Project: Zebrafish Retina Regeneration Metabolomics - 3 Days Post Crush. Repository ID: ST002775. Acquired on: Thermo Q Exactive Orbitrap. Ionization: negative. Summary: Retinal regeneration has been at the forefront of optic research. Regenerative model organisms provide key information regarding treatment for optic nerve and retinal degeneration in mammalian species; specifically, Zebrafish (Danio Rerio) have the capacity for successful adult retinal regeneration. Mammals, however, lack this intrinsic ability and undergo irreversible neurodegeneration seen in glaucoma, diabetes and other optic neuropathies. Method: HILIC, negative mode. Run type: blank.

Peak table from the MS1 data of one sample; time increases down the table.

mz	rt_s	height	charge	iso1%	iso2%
374.895	100	6.2e4	-	-	-
258.845	100	4.1e4	-	-	-
163.949	100	3.9e4	-	-	-
176.127	100	3.6e4	-	-	-
215.877	100	3.5e4	-	-	-
239.068	101	5.0e4	-	-	-
183.102	101	4.6e4	-	-	-
133.016	101	4.4e4	-	-	-
242.870	101	3.5e4	-	-	-
147.029	102	1.0e5	-	-	-
136.862	102	7.1e4	-	-	-
123.055	102	4.6e4	-	-	-
135.030	102	4.4e4	-	-	-
97.977	102	3.5e4	-	-	-
170.090	102	3.1e4	-	-	-
323.962	103	7.9e4	-	-	-
131.019	103	5.4e4	-	-	-
148.095	103	4.1e4	-	-	-
177.884	103	3.4e4	-	-	-
221.182	103	3.1e4	-	-	-
202.906	104	9.9e4	-	-	-
158.951	104	4.8e4	-	-	-
112.039	104	4.5e4	-	-	-
337.237	105	4.2e4	-	-	-
191.119	107	6.0e4	-	-	-
215.129	107	4.6e4	-	-	-
164.895	107	3.7e4	-	-	-
168.890	107	3.0e4	-	-	-
379.253	108	1.5e5	-	-	-
352.214	108	1.4e5	1	25	-
158.917	108	7.4e4	-	-	-
125.035	108	4.0e4	-	-	-
158.910	108	3.9e4	-	-	-
179.902	108	3.9e4	-	-	-
210.842	108	3.7e4	-	-	-
314.943	108	3.5e4	-	-	-
230.945	108	3.4e4	-	-	-
207.114	108	3.1e4	-	-	-
164.839	109	6.1e4	-	-	-
133.016	109	5.1e4	-	-	-
175.001	109	4.5e4	-	-	-
215.092	111	4.1e4	-	-	-
194.082	112	3.4e4	-	-	-
147.029	113	1.1e5	-	-	-
158.947	113	5.8e4	-	-	-
174.954	113	5.0e4	-	-	-
187.061	113	4.7e4	-	-	-
148.023	113	4.7e4	-	-	-
339.762	113	4.6e4	-	-	-
205.135	113	4.3e4	-	-	-
242.870	113	4.2e4	-	-	-
238.836	113	4.0e4	-	-	-
161.943	114	9.5e4	-	-	-
164.839	114	6.0e4	-	-	-
101.923	115	4.2e4	-	-	-
172.106	115	3.8e4	-	-	-
341.825	115	3.7e4	-	-	-
146.053	115	3.4e4	-	-	-
166.993	116	4.0e4	-	-	-
242.873	116	4.0e4	-	-	-
168.836	116	3.4e4	-	-	-
154.880	117	2.9e4	-	-	-
312.900	118	5.0e4	-	-	-
134.917	118	3.5e4	-	-	-
393.102	118	3.1e4	-	-	-
202.907	119	6.2e4	-	-	-
143.964	119	4.1e4	-	-	-
119.024	119	3.1e4	-	-	-
132.019	120	2.3e5	-	-	-
117.932	120	1.1e5	-	-	-
218.895	120	5.6e4	-	-	-
176.082	120	4.7e4	-	-	-
177.913	120	4.4e4	-	-	-
116.006	120	3.9e4	-	-	-
160.954	120	3.7e4	-	-	-
99.044	120	3.5e4	-	-	-
134.921	120	2.9e4	-	-	-
161.935	121	5.2e4	-	-	-
137.986	121	3.8e4	-	-	-
264.161	121	3.4e4	-	-	-
87.019	121	3.3e4	-	-	-
96.959	122	1.7e5	-	-	-
97.930	122	5.5e4	-	-	-
121.039	122	5.4e4	-	-	-
241.953	122	3.7e4	-	-	-
249.150	123	4.8e4	-	-	-
136.016	123	4.2e4	-	-	-
170.090	123	3.8e4	-	-	-
131.956	123	3.6e4	-	-	-
395.276	124	5.6e4	-	-	-
122.975	125	1.3e5	-	-	-
230.945	125	3.8e4	-	-	-
162.019	125	3.5e4	-	-	-
136.862	126	5.5e4	-	-	-
215.877	126	3.9e4	-	-	-
168.890	126	3.7e4	-	-	-
337.237	126	3.4e4	-	-	-
116.941	128	7.3e4	-	-	-
116.915	129	8.0e4	-	-	-
116.942	129	7.2e4	-	-	-
240.942	129	4.9e4	-	-	-
99.044	129	4.4e4	-	-	-
228.205	129	4.0e4	-	-	-
138.875	131	6.1e4	-	-	-
351.135	133	5.3e4	-	-	-
297.154	133	4.2e4	-	-	-
141.030	133	3.4e4	-	-	-
351.222	134	2.0e5	-	-	-
277.182	134	1.1e5	-	-	-
195.087	134	7.5e4	-	-	-
305.216	134	7.0e4	-	-	-
330.157	134	6.5e4	-	-	-
162.111	134	5.5e4	-	-	-
215.017	134	4.3e4	-	-	-
161.893	134	4.1e4	-	-	-
201.113	134	4.1e4	-	-	-
319.232	134	3.6e4	-	-	-
121.040	135	8.9e4	-	-	-
136.862	135	4.9e4	-	-	-
395.276	135	4.5e4	-	-	-
265.938	135	3.6e4	-	-	-
341.825	136	6.1e4	-	-	-
187.061	136	4.9e4	-	-	-
113.988	136	4.0e4	-	-	-
190.859	136	3.9e4	-	-	-
148.095	136	3.8e4	-	-	-
260.863	137	6.1e4	-	-	-
256.870	138	1.3e5	-	-	-
179.997	138	5.8e4	-	-	-
367.892	138	5.5e4	-	-	-
264.951	138	5.5e4	-	-	-
220.147	138	5.0e4	-	-	-
228.205	138	4.2e4	-	-	-
71.013	139	1.6e5	-	-	-
112.039	139	5.0e4	-	-	-
87.019	139	4.1e4	-	-	-
148.023	139	3.8e4	-	-	-
146.053	139	3.7e4	-	-	-
124.003	139	3.6e4	-	-	-
290.884	140	4.5e4	-	-	-
121.040	141	1.3e5	-	-	-
158.960	141	7.3e4	-	-	-
299.858	141	6.6e4	-	-	-
158.926	141	4.7e4	-	-	-
199.963	141	4.2e4	-	-	-
221.122	142	5.1e4	-	-	-
163.911	142	4.2e4	-	-	-
207.114	142	3.7e4	-	-	-
164.895	142	3.4e4	-	-	-
372.973	142	3.4e4	-	-	-
202.958	143	7.4e4	-	-	-
158.948	144	5.4e4	-	-	-
221.082	144	5.3e4	-	-	-
200.851	144	3.8e4	-	-	-
126.952	144	3.6e4	-	-	-
154.880	144	3.2e4	-	-	-
133.923	145	1.4e5	-	-	-
130.928	145	7.0e4	-	-	-
119.985	145	6.3e4	-	-	-
143.034	145	5.3e4	-	-	-
113.925	145	5.2e4	-	-	-
149.060	145	4.6e4	-	-	-
101.923	145	4.5e4	-	-	-
158.910	145	4.5e4	-	-	-
113.035	145	4.4e4	-	-	-
175.087	145	4.3e4	-	-	-
239.068	145	3.9e4	-	-	-
206.155	145	3.4e4	-	-	-
314.944	145	3.3e4	-	-	-
125.035	146	4.7e4	-	-	-
130.087	146	3.5e4	-	-	-
202.906	147	9.3e4	-	-	-
177.913	147	4.8e4	-	-	-
130.058	147	4.6e4	-	-	-
249.150	147	4.5e4	-	-	-
134.921	147	4.3e4	-	-	-
215.877	147	4.1e4	-	-	-
530.467	147	3.9e4	-	-	-
121.040	148	1.8e5	-	-	-
183.102	148	3.9e4	-	-	-
296.863	148	3.5e4	-	-	-
221.104	149	6.4e4	-	-	-
199.097	149	5.7e4	-	-	-
243.010	149	5.5e4	-	-	-
99.923	149	4.4e4	-	-	-
87.722	149	3.8e4	-	-	-
145.076	149	3.6e4	-	-	-
187.061	150	4.3e4	-	-	-
132.056	151	3.6e4	-	-	-
116.934	152	7.0e4	-	-	-
411.113	152	4.6e4	-	-	-
152.043	152	4.5e4	-	-	-
136.016	152	4.0e4	-	-	-
146.053	152	3.9e4	-	-	-
133.040	152	3.4e4	-	-	-
215.129	153	3.8e4	-	-	-
158.956	153	3.8e4	-	-	-
172.106	153	3.3e4	-	-	-
169.025	155	7.0e4	-	-	-
465.010	155	6.1e4	-	-	-
136.040	155	3.8e4	-	-	-
94.004	156	8.0e4	-	-	-
199.912	156	4.5e4	-	-	-
194.111	156	3.8e4	-	-	-
251.149	156	3.8e4	-	-	-
196.869	156	3.7e4	-	-	-
175.087	156	3.2e4	-	-	-
120.056	157	7.3e4	-	-	-
197.154	157	5.1e4	-	-	-
461.016	157	4.0e4	-	-	-
215.093	157	3.6e4	-	-	-
116.941	158	7.5e4	-	-	-
438.687	158	7.2e4	-	-	-
393.102	158	5.5e4	-	-	-
154.998	158	5.2e4	-	-	-
191.119	158	4.7e4	-	-	-
158.917	159	5.5e4	-	-	-
113.060	159	5.1e4	-	-	-
97.930	159	4.4e4	-	-	-
181.991	159	3.6e4	-	-	-
121.040	160	2.0e5	-	-	-
254.852	160	1.1e5	-	-	-
201.859	160	6.3e4	-	-	-
112.039	160	5.2e4	-	-	-
134.080	160	3.7e4	-	-	-
150.889	161	1.8e5	-	-	-
106.040	161	1.4e5	-	-	-
529.464	161	1.1e5	1	49	-
463.013	161	7.2e4	-	-	-
152.886	161	5.4e4	-	-	-
118.899	161	4.8e4	-	-	-
158.960	161	4.7e4	-	-	-
196.994	161	4.5e4	-	-	-
192.078	161	4.0e4	-	-	-
235.820	161	3.6e4	-	-	-
340.868	162	1.6e5	1	35	-
265.076	162	1.2e5	-	-	-
130.040	162	1.1e5	-	-	-
185.932	162	6.1e4	-	-	-
136.862	162	5.0e4	-	-	-
336.767	162	3.9e4	-	-	-
257.820	162	3.9e4	-	-	-
228.205	162	3.8e4	-	-	-
170.090	162	3.8e4	-	-	-
230.945	163	4.1e4	-	-	-
113.035	163	3.3e4	-	-	-
158.943	164	1.2e5	-	-	-
141.020	164	5.6e4	-	-	-
158.945	164	5.5e4	-	-	-
158.943	165	2.5e5	-	-	-
90.009	165	6.2e4	-	-	-
218.858	166	7.2e4	-	-	-
191.092	166	3.4e4	-	-	-
208.098	166	3.4e4	-	-	-
317.780	167	1.0e5	-	-	-
99.044	167	4.2e4	-	-	-
429.052	167	4.0e4	-	-	-
143.964	167	3.9e4	-	-	-
179.844	167	3.8e4	-	-	-
172.939	168	6.8e4	-	-	-
139.051	168	4.2e4	-	-	-
178.062	169	1.1e5	-	-	-
187.134	169	6.4e4	-	-	-
242.870	169	6.3e4	-	-	-
93.008	169	5.9e4	-	-	-
117.926	169	5.0e4	-	-	-
140.025	169	4.4e4	-	-	-
297.244	169	3.9e4	-	-	-
186.158	169	3.8e4	-	-	-
219.852	169	3.6e4	-	-	-
108.019	170	9.3e4	-	-	-
184.937	170	7.5e4	-	-	-
116.079	170	5.6e4	-	-	-
314.785	170	5.1e4	-	-	-
202.908	170	4.3e4	-	-	-
199.929	170	4.2e4	-	-	-
496.974	170	4.1e4	-	-	-
158.948	170	3.9e4	-	-	-
135.056	170	3.6e4	-	-	-
176.932	171	4.0e4	-	-	-
146.053	171	3.5e4	-	-	-
163.911	171	3.4e4	-	-	-
174.954	171	3.1e4	-	-	-
104.024	172	2.3e5	-	-	-
196.869	172	3.2e4	-	-	-
338.762	173	1.8e5	-	-	-
154.098	173	9.4e4	-	-	-
416.705	173	3.7e4	-	-	-
180.041	173	3.5e4	-	-	-
206.155	173	2.7e4	-	-	-
218.852	174	2.2e5	-	-	-
234.820	174	2.1e5	-	-	-
116.941	174	7.7e4	-	-	-
123.055	174	5.9e4	-	-	-
161.943	174	5.4e4	-	-	-
199.928	174	5.0e4	-	-	-
112.003	174	3.9e4	-	-	-
199.911	174	3.7e4	-	-	-
461.016	174	3.3e4	-	-	-
183.102	174	3.1e4	-	-	-
326.240	174	2.8e4	-	-	-
257.847	175	2.2e5	-	-	-
339.762	175	7.3e4	-	-	-
136.862	175	6.6e4	-	-	-
105.045	175	5.8e4	-	-	-
396.765	175	5.4e4	-	-	-
221.082	175	3.0e4	-	-	-
258.845	177	5.8e4	-	-	-
478.680	177	4.0e4	-	-	-
143.034	177	3.7e4	-	-	-
136.015	177	2.9e4	-	-	-
215.859	178	6.5e4	-	-	-
378.754	178	3.9e4	-	-	-
292.837	178	3.1e4	-	-	-
439.687	178	2.9e4	-	-	-
265.148	179	4.2e4	-	-	-
238.836	180	6.8e4	-	-	-
161.942	180	4.0e4	-	-	-
136.040	180	3.1e4	-	-	-
496.974	181	3.3e4	-	-	-
162.111	181	2.9e4	-	-	-
158.943	182	1.8e5	-	-	-
138.030	182	3.2e4	-	-	-
172.892	183	5.6e4	-	-	-
124.003	183	3.7e4	-	-	-
76.958	183	3.1e4	-	-	-
181.940	184	1.1e5	-	-	-
208.098	184	3.4e4	-	-	-
314.806	186	1.0e5	-	-	-
191.092	186	3.4e4	-	-	-
215.129	186	3.4e4	-	-	-
158.943	187	1.6e5	-	-	-
133.040	187	3.4e4	-	-	-
99.044	189	3.8e4	-	-	-
122.035	190	1.6e5	-	-	-
236.817	190	7.8e4	-	-	-
234.843	190	7.4e4	-	-	-
161.943	190	4.6e4	-	-	-
235.820	190	4.1e4	-	-	-
239.913	190	3.8e4	-	-	-
221.182	190	3.6e4	-	-	-
191.858	190	3.2e4	-	-	-
142.040	190	3.1e4	-	-	-
219.852	190	2.8e4	-	-	-
220.835	191	4.5e4	-	-	-
184.934	192	2.4e5	-	-	-
375.332	192	5.6e4	-	-	-
498.971	192	4.6e4	-	-	-
350.284	192	4.2e4	-	-	-
196.895	193	6.0e4	-	-	-
326.240	193	4.4e4	-	-	-
143.964	193	3.7e4	-	-	-
172.106	193	3.3e4	-	-	-
134.917	193	3.3e4	-	-	-
202.908	194	3.8e4	-	-	-
146.053	194	3.6e4	-	-	-
170.939	194	3.3e4	-	-	-
374.328	195	2.5e5	-	-	-
170.090	195	3.5e4	-	-	-
316.803	197	3.5e4	-	-	-
177.884	198	4.9e4	-	-	-
131.956	198	3.8e4	-	-	-
141.055	198	2.9e4	-	-	-
196.869	200	3.3e4	-	-	-
147.029	201	5.5e4	-	-	-
249.150	201	3.8e4	-	-	-
372.764	201	2.9e4	-	-	-
158.943	202	9.7e4	-	-	-
116.071	202	3.0e4	-	-	-
116.940	203	5.9e4	-	-	-
116.915	203	5.7e4	-	-	-
134.917	203	4.2e4	-	-	-
367.892	203	3.8e4	-	-	-
496.974	203	3.5e4	-	-	-
158.909	203	3.3e4	-	-	-
215.129	203	3.2e4	-	-	-
205.160	203	3.1e4	-	-	-
215.981	203	3.0e4	-	-	-
132.056	204	4.4e4	-	-	-
208.098	204	3.6e4	-	-	-
130.058	204	3.1e4	-	-	-
125.024	204	2.8e4	-	-	-
157.061	206	3.9e4	-	-	-
194.111	206	3.3e4	-	-	-
142.040	206	2.8e4	-	-	-
317.831	206	2.6e4	-	-	-
158.942	207	9.1e4	-	-	-
119.975	207	2.8e4	-	-	-
151.025	208	1.4e5	-	-	-
158.909	208	4.5e4	-	-	-
232.846	209	9.7e4	-	-	-
176.843	209	4.6e4	-	-	-
100.003	209	3.3e4	-	-	-
88.039	209	2.8e4	-	-	-
191.858	210	4.1e4	-	-	-
162.893	210	3.8e4	-	-	-
116.939	210	3.4e4	-	-	-
147.029	211	5.8e4	-	-	-
157.872	211	4.1e4	-	-	-
168.030	211	3.8e4	-	-	-
